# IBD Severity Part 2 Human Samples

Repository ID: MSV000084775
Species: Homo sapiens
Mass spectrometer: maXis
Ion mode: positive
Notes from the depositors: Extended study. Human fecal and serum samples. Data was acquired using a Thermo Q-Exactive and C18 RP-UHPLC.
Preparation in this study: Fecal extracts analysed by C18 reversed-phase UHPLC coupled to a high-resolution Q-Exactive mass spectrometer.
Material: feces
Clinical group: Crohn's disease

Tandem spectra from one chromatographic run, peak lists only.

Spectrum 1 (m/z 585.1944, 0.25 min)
Mz = [585.2000, 405.1375, 423.1465, 406.1398, 365.1027, 525.1769]
rel_int = [100, 17, 4, 2, 2, 1]

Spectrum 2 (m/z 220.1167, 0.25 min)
Mz = [148.0615, 119.0346, 160.0612, 220.1201, 121.0503, 149.0634, 136.0611, 162.0753]
rel_int = [100, 34, 19, 12, 11, 9, 6, 4]

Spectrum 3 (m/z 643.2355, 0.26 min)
Mz = [643.2416, 585.2038, 423.1473, 481.1227, 439.1160, 586.2007, 424.1503]
rel_int = [100, 17, 13, 6, 4, 4, 3]

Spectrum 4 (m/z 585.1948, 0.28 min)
Mz = [585.1990, 405.1373, 406.1393, 423.1498, 319.0732, 337.0869]
rel_int = [100, 18, 3, 3, 2, 2]

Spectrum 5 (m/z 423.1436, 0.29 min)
Mz = [423.1476, 363.1233, 405.1370, 303.1035]
rel_int = [100, 11, 6, 3]

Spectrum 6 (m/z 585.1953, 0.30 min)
Mz = [585.2000, 405.1368, 423.1490]
rel_int = [100, 20, 3]

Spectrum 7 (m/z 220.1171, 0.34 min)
Mz = [148.0612, 119.0346, 220.1190, 136.0615, 160.0621, 121.0511, 149.0647, 137.0459, 162.0764, 94.0403]
rel_int = [100, 32, 11, 11, 9, 9, 7, 4, 3, 3]

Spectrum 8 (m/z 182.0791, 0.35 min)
Mz = [91.0533, 95.0485, 77.0384, 107.0476, 65.0377, 119.0477, 123.0439, 92.0568, 115.0539, 105.0448, 136.0732, 117.0573, 109.0644, 94.0402]
rel_int = [100, 25, 22, 15, 15, 13, 12, 10, 7, 6, 6, 6, 5, 5]

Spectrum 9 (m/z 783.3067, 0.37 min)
Mz = [143.0698, 203.0916, 221.1020, 97.0282, 185.0804, 127.0385, 144.0727, 159.1480, 145.0487, 173.0786, 204.0946, 117.0538, 163.0599, 113.0597]
rel_int = [100, 69, 46, 18, 17, 11, 10, 10, 10, 8, 7, 7, 6, 5]

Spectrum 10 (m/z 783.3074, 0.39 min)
Mz = [143.0696, 203.0908, 221.1018, 97.0280, 185.0797, 222.1033, 173.0811, 144.0731, 383.1527, 159.1476, 204.0941, 127.0399, 113.0601, 145.0480]
rel_int = [100, 68, 56, 21, 18, 14, 10, 10, 10, 9, 9, 8, 8, 8]

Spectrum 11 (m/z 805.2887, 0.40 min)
Mz = [805.2961, 411.1340, 411.6349]
rel_int = [100, 19, 4]

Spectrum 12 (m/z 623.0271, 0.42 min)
Mz = [623.0312, 143.0700, 540.0079, 97.0270, 203.0898, 558.0164, 477.9888, 185.0818, 85.0272, 393.9707, 127.0375, 455.9883, 475.9926, 145.0486]
rel_int = [100, 71, 68, 36, 31, 27, 24, 18, 15, 13, 13, 12, 11, 10]

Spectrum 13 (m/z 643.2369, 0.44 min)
Mz = [643.2418, 330.1056, 423.1457, 321.0988, 331.1063, 300.0957]
rel_int = [100, 12, 3, 2, 2, 1]

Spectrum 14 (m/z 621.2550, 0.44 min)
Mz = [143.0697, 540.0052, 97.0279, 203.0909, 558.0196, 185.0805, 477.9922, 127.0382, 113.0600, 85.0287, 455.9895, 155.0696, 393.9678, 144.0739]
rel_int = [100, 72, 58, 56, 23, 22, 19, 18, 16, 16, 11, 10, 9, 8]

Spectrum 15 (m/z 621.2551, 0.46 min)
Mz = [143.0700, 203.0910, 97.0277, 540.0048, 477.9841, 558.0145, 185.0802, 85.0275, 221.1023, 127.0380, 113.0599, 393.9710, 455.9904, 541.0089]
rel_int = [100, 60, 58, 54, 23, 23, 19, 13, 13, 12, 11, 11, 11, 10]

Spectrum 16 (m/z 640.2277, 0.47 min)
Mz = [330.1072, 331.1056, 203.0915, 411.1319, 143.0683, 332.1067]
rel_int = [100, 5, 5, 5, 4, 4]

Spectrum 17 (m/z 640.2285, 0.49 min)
Mz = [330.1066, 640.2344, 143.0682, 331.1104]
rel_int = [100, 23, 16, 14]

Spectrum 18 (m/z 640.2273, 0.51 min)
Mz = [330.1056, 330.6088, 143.0686, 640.2311]
rel_int = [100, 28, 13, 11]

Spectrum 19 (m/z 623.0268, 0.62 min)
Mz = [623.0337, 540.0069, 477.9883, 558.0187, 143.0692, 393.9731, 475.9928, 455.9872, 415.9753, 119.0702, 541.0040, 413.9774, 185.0790, 289.9435]
rel_int = [100, 96, 36, 27, 21, 19, 16, 14, 13, 10, 10, 10, 7, 7]

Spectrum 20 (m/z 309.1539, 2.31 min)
Mz = [275.0913, 225.0756, 181.0481, 173.0518, 129.0260, 231.0652, 151.0385, 280.1201, 276.0950, 260.0692, 226.0784, 169.0524, 153.0534, 181.0781]
rel_int = [100, 99, 46, 35, 24, 22, 21, 15, 14, 14, 12, 7, 7, 7]

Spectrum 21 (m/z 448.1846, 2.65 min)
Mz = [418.6532, 419.1548, 225.0757, 382.1749, 195.0651, 148.0606, 411.1051, 419.6591, 220.1157, 342.1247, 160.0661, 391.1412, 260.1395, 226.0771]
rel_int = [100, 76, 36, 18, 15, 12, 12, 11, 10, 10, 8, 8, 7, 6]

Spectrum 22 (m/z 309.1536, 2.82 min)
Mz = [173.0514, 151.0382, 129.0255, 275.0905, 225.0750, 181.0510, 274.0454, 251.0903, 181.0778, 146.0385, 231.0656, 250.0829, 226.0791, 132.0391]
rel_int = [100, 77, 72, 44, 41, 21, 19, 14, 12, 11, 10, 8, 8, 8]

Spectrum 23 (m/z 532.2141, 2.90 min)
Mz = [473.1440, 474.1446, 275.0908, 532.2198, 342.1109, 265.0841, 325.1065, 205.0148, 371.0871, 223.0280, 458.1137, 357.1333, 276.0906, 237.0920]
rel_int = [100, 36, 17, 10, 10, 8, 8, 7, 7, 5, 5, 5, 4, 4]

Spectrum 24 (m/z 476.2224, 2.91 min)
Mz = [221.0800, 177.0531, 241.0327, 295.1051, 417.1524, 222.0828, 145.0255, 352.1045, 445.1034, 427.0357, 382.0070, 97.0305, 260.0887, 279.1386]
rel_int = [100, 15, 12, 11, 8, 7, 6, 6, 6, 5, 5, 5, 4, 4]

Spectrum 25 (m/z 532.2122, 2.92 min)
Mz = [473.1442, 474.1478, 275.0907, 223.0274, 241.0382, 205.0181, 265.0864, 342.1091, 325.1064, 231.0633, 297.1113, 532.2194, 475.1465, 293.0824]
rel_int = [100, 28, 17, 13, 11, 10, 9, 8, 7, 7, 6, 5, 5, 4]

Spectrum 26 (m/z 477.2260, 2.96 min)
Mz = [477.2300, 221.0815, 177.0544, 222.0830, 202.0970, 234.0813, 136.0742, 206.0549, 317.1524, 147.0497, 417.1483, 241.0342, 98.9750, 224.0133]
rel_int = [100, 12, 2, 1, 1, 1, 1, 1, 1, 1, 1, 1, 1, 1]

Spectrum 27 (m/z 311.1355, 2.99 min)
Mz = [107.0488, 130.0651, 146.0587, 188.0693, 234.0930, 206.0942, 158.0587, 108.0527, 118.0632, 275.0863, 144.0790, 170.0572, 231.0668, 155.0684]
rel_int = [100, 78, 47, 39, 36, 30, 22, 16, 14, 13, 12, 12, 12, 12]

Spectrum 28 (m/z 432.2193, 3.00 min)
Mz = [183.0660, 107.0493, 87.0433, 193.0838, 188.0686, 123.0434, 117.1008, 72.0798, 155.0692, 133.0835, 89.0597, 315.1455, 140.0472, 316.1449]
rel_int = [100, 95, 61, 60, 54, 52, 51, 45, 42, 35, 33, 32, 28, 27]

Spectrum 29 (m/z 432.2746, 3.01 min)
Mz = [107.0486, 183.0644, 123.0430, 87.0432, 193.0869, 89.0589, 155.0684, 252.1562, 133.0850, 188.0735, 194.0840, 303.1469, 315.1475, 70.0650]
rel_int = [100, 88, 58, 50, 49, 34, 31, 28, 19, 18, 15, 14, 14, 13]

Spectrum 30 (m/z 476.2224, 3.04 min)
Mz = [221.0806, 177.0536, 222.0836, 417.1555, 145.0291, 473.2000]
rel_int = [100, 13, 12, 6, 4, 3]
